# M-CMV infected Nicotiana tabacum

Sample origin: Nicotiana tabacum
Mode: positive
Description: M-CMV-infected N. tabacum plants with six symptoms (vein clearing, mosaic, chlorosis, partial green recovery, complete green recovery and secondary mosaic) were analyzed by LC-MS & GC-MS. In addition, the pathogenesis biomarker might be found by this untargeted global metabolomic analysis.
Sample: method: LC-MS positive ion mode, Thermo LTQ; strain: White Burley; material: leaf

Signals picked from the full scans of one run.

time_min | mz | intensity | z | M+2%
4.38 | 462.1 | 1.3e4 | - | -
4.39 | 660.3 | 3.8e4 | 1 | -
4.39 | 606.2 | 3.3e4 | - | -
4.39 | 220.2 | 1.9e4 | - | -
4.39 | 611.4 | 1.9e4 | 1 | -
4.39 | 822.6 | 1.3e4 | - | -
4.39 | 381.4 | 4.6e4 | - | -
4.39 | 582.2 | 2.1e4 | 1 | -
4.39 | 232.1 | 2.0e4 | - | -
4.39 | 731.6 | 2.0e4 | 1 | -
4.39 | 222.2 | 1.9e4 | - | -
4.39 | 796.6 | 1.3e4 | - | -
4.40 | 492.5 | 1.3e4 | - | -
4.41 | 823.4 | 2.7e4 | 1 | -
4.41 | 291.2 | 2.1e4 | - | -
4.42 | 729.6 | 1.8e4 | - | -
4.42 | 382.4 | 1.5e4 | - | -
4.42 | 502.2 | 1.4e4 | - | -
4.42 | 692.4 | 1.4e4 | - | -
4.42 | 386.4 | 1.4e4 | - | -
4.42 | 483.2 | 6.5e4 | - | -
4.42 | 234.2 | 4.8e4 | - | -
4.42 | 505.4 | 2.9e4 | - | -
4.42 | 697.5 | 2.6e4 | 1 | -
4.42 | 295.8 | 1.7e4 | - | -
4.42 | 985.3 | 1.6e4 | - | -
4.42 | 739.5 | 1.5e4 | - | -
4.42 | 684.6 | 1.5e4 | - | -
4.43 | 805.2 | 1.8e4 | - | -
4.43 | 507.5 | 1.4e4 | - | -
4.43 | 448.4 | 1.3e4 | - | -
4.44 | 850.4 | 2.4e4 | - | -
4.44 | 179.3 | 2.3e4 | - | -
4.44 | 873.6 | 2.0e4 | 1 | -
4.44 | 585.5 | 1.9e4 | - | -
4.44 | 952.6 | 1.8e4 | - | -
4.44 | 758.6 | 1.4e4 | - | -
4.44 | 967.4 | 3.2e4 | 1 | -
4.44 | 587.6 | 2.9e4 | - | -
4.44 | 865.4 | 2.2e4 | 1 | -
4.44 | 683.6 | 1.8e4 | - | -
4.44 | 846.6 | 1.6e4 | - | -
4.44 | 908.7 | 1.4e4 | - | -
4.45 | 851.5 | 6.3e4 | 1 | 30
4.45 | 860.3 | 4.7e4 | 1 | -
4.45 | 863.4 | 3.8e4 | 1 | -
4.45 | 747.7 | 2.0e4 | - | -
4.45 | 518.1 | 1.4e4 | - | -
4.45 | 875.7 | 1.4e4 | - | -
4.45 | 882.4 | 1.4e4 | - | -
4.45 | 885.6 | 1.3e4 | - | -
4.46 | 407.4 | 3.6e4 | - | -
4.46 | 715.6 | 3.5e4 | 1 | -
4.46 | 484.2 | 2.6e4 | - | -
4.46 | 478.3 | 2.2e4 | - | -
4.46 | 871.4 | 1.9e4 | - | -
4.46 | 606.5 | 1.8e4 | 1 | -
4.46 | 870.5 | 1.6e4 | - | -
4.46 | 876.6 | 1.6e4 | - | -
4.46 | 837.6 | 1.4e4 | - | -
4.46 | 896.3 | 1.3e4 | - | -
4.47 | 226.1 | 2.8e4 | - | -
4.47 | 191.2 | 2.4e4 | - | -
4.48 | 710.4 | 2.9e4 | - | -
4.48 | 976.6 | 2.2e4 | - | -
4.48 | 433.5 | 2.0e4 | - | -
4.48 | 346.3 | 1.6e4 | - | -
4.48 | 953.8 | 2.1e4 | - | -
4.48 | 572.6 | 1.5e4 | - | -
4.48 | 780.4 | 1.4e4 | - | -
4.48 | 717.7 | 1.3e4 | - | -
4.48 | 520.3 | 1.3e4 | - | -
4.49 | 603.5 | 2.7e4 | 1 | -
4.49 | 307.3 | 2.4e4 | - | -
4.49 | 637.4 | 2.4e4 | - | -
4.49 | 638.4 | 2.2e4 | - | -
4.49 | 360.3 | 1.9e4 | - | -
4.49 | 160.2 | 1.8e4 | - | -
4.49 | 742.5 | 1.6e4 | - | -
4.49 | 328.3 | 1.6e4 | - | -
4.49 | 465.5 | 1.5e4 | - | -
4.49 | 680.1 | 1.4e4 | - | -
4.50 | 598.4 | 5.1e4 | 1 | 23
4.50 | 713.6 | 2.3e4 | - | -
4.50 | 258.2 | 2.1e4 | - | -
4.50 | 639.6 | 1.8e4 | - | -
4.51 | 273.3 | 2.7e4 | - | -
4.51 | 853.7 | 2.3e4 | - | -
4.51 | 792.8 | 1.7e4 | - | -
4.51 | 347.4 | 5.4e4 | 1 | -
4.51 | 325.4 | 3.5e4 | 1 | -
4.51 | 323.2 | 3.4e4 | - | -
4.51 | 313.3 | 3.2e4 | - | -
4.51 | 340.2 | 2.4e4 | - | -
4.51 | 886.7 | 1.6e4 | - | -
4.52 | 286.6 | 2.9e4 | - | -
4.53 | 399.4 | 5.2e4 | - | -
4.53 | 524.4 | 3.7e4 | 1 | -
4.53 | 756.8 | 1.3e4 | - | -
4.54 | 891.6 | 3.5e4 | - | -
4.54 | 293.3 | 2.3e4 | - | -
4.54 | 393.4 | 1.9e4 | - | -
4.54 | 370.5 | 1.8e4 | - | -
4.54 | 522.4 | 1.7e4 | - | -
4.54 | 545.6 | 1.6e4 | - | -
4.54 | 714.6 | 1.4e4 | - | -
4.54 | 776.4 | 1.3e4 | - | -
4.54 | 425.4 | 4.3e4 | 1 | -
4.54 | 886.3 | 3.9e4 | 1 | 22
4.54 | 230.2 | 3.2e4 | - | -
4.54 | 740.4 | 3.0e4 | - | -
4.54 | 745.7 | 2.6e4 | 1 | -
4.54 | 574.4 | 1.6e4 | 1 | -
4.54 | 579.4 | 1.4e4 | - | -
4.54 | 724.5 | 1.3e4 | - | -
4.55 | 857.7 | 5.6e4 | 1 | -
4.55 | 852.4 | 5.4e4 | 1 | -
4.55 | 402.4 | 2.1e4 | - | -
4.55 | 320.2 | 2.1e4 | - | -
4.55 | 419.5 | 1.4e4 | - | -
4.56 | 379.3 | 4.3e4 | - | -
4.56 | 420.3 | 4.0e4 | 1 | -
4.56 | 889.7 | 2.6e4 | - | -
4.56 | 237.2 | 1.9e4 | - | -
4.56 | 451.3 | 1.5e4 | - | -
4.56 | 823.4 | 4.5e4 | 1 | -
4.56 | 507.5 | 2.1e4 | - | -
4.56 | 845.6 | 1.9e4 | 1 | -
4.56 | 885.7 | 1.6e4 | - | -
4.56 | 706.5 | 1.4e4 | - | -
4.57 | 453.4 | 5.6e4 | 1 | -
4.57 | 926.8 | 3.3e4 | - | -
4.57 | 885.3 | 1.9e4 | - | -
4.58 | 97.8 | 5.2e4 | - | -
4.58 | 377.4 | 2.5e4 | - | -
4.58 | 890.6 | 1.6e4 | - | -
4.58 | 777.7 | 1.4e4 | - | -
4.58 | 518.2 | 2.5e4 | - | -
4.58 | 162.2 | 1.9e4 | - | -
4.58 | 214.2 | 1.8e4 | - | -
4.58 | 778.6 | 1.6e4 | - | -
4.58 | 623.7 | 1.6e4 | - | -
4.58 | 738.4 | 1.6e4 | - | -
4.58 | 503.4 | 1.5e4 | - | -
4.58 | 639.6 | 1.4e4 | - | -
4.58 | 880.5 | 1.3e4 | - | -
4.58 | 290.3 | 1.3e4 | - | -
4.59 | 669.6 | 2.4e4 | 1 | -
4.59 | 855.5 | 2.2e4 | - | -
4.59 | 653.5 | 1.7e4 | - | -
4.59 | 850.5 | 1.4e4 | - | -
4.60 | 288.2 | 7.5e4 | - | -
4.60 | 293.3 | 6.1e4 | 1 | -
4.60 | 708.4 | 4.0e4 | - | -
4.60 | 365.4 | 3.8e4 | 1 | -
4.60 | 272.2 | 3.6e4 | - | -
4.60 | 255.2 | 2.7e4 | - | -
4.60 | 541.5 | 2.3e4 | 1 | -
4.60 | 277.3 | 1.8e4 | - | -
4.60 | 253.2 | 1.6e4 | - | -
4.60 | 903.6 | 1.3e4 | 1 | -
4.61 | 804.7 | 4.1e4 | - | -
4.61 | 462.4 | 1.5e4 | - | -
4.61 | 803.4 | 2.7e4 | - | -
4.61 | 861.6 | 1.8e4 | - | -
4.61 | 681.5 | 1.6e4 | - | -
4.61 | 914.5 | 1.5e4 | - | -
4.62 | 230.2 | 3.5e4 | - | -
4.62 | 440.0 | 2.8e4 | - | -
4.62 | 254.2 | 2.2e4 | - | -
4.62 | 450.4 | 1.6e4 | - | -
4.62 | 295.4 | 1.5e4 | - | -
4.63 | 224.2 | 5.1e4 | - | -
4.63 | 434.7 | 4.9e4 | - | -
4.63 | 439.1 | 3.9e4 | - | -
4.63 | 268.1 | 3.0e4 | - | -
4.63 | 134.1 | 2.6e4 | - | -
4.63 | 296.3 | 2.0e4 | - | -
4.63 | 282.0 | 1.8e4 | - | -
4.63 | 371.3 | 2.1e4 | - | -
4.63 | 386.2 | 2.0e4 | - | -
4.63 | 298.4 | 1.6e4 | - | -
4.64 | 473.4 | 4.2e4 | - | -
4.64 | 395.4 | 4.0e4 | 1 | -
4.64 | 817.7 | 2.7e4 | - | -
4.64 | 474.3 | 2.2e4 | - | -
4.64 | 968.3 | 1.7e4 | - | -
4.64 | 777.1 | 1.4e4 | - | -
4.65 | 388.3 | 6.3e4 | - | -
4.65 | 391.2 | 6.1e4 | 1 | -
4.65 | 394.4 | 4.0e4 | - | -
4.65 | 373.3 | 3.8e4 | - | -
4.65 | 372.3 | 3.6e4 | - | -
4.65 | 518.2 | 3.2e4 | - | -
4.65 | 726.3 | 2.7e4 | - | -
4.65 | 327.4 | 2.3e4 | - | -
4.65 | 291.3 | 2.1e4 | - | -
4.65 | 596.2 | 2.1e4 | 1 | -
4.65 | 326.3 | 2.0e4 | - | -
4.65 | 387.4 | 1.9e4 | - | -
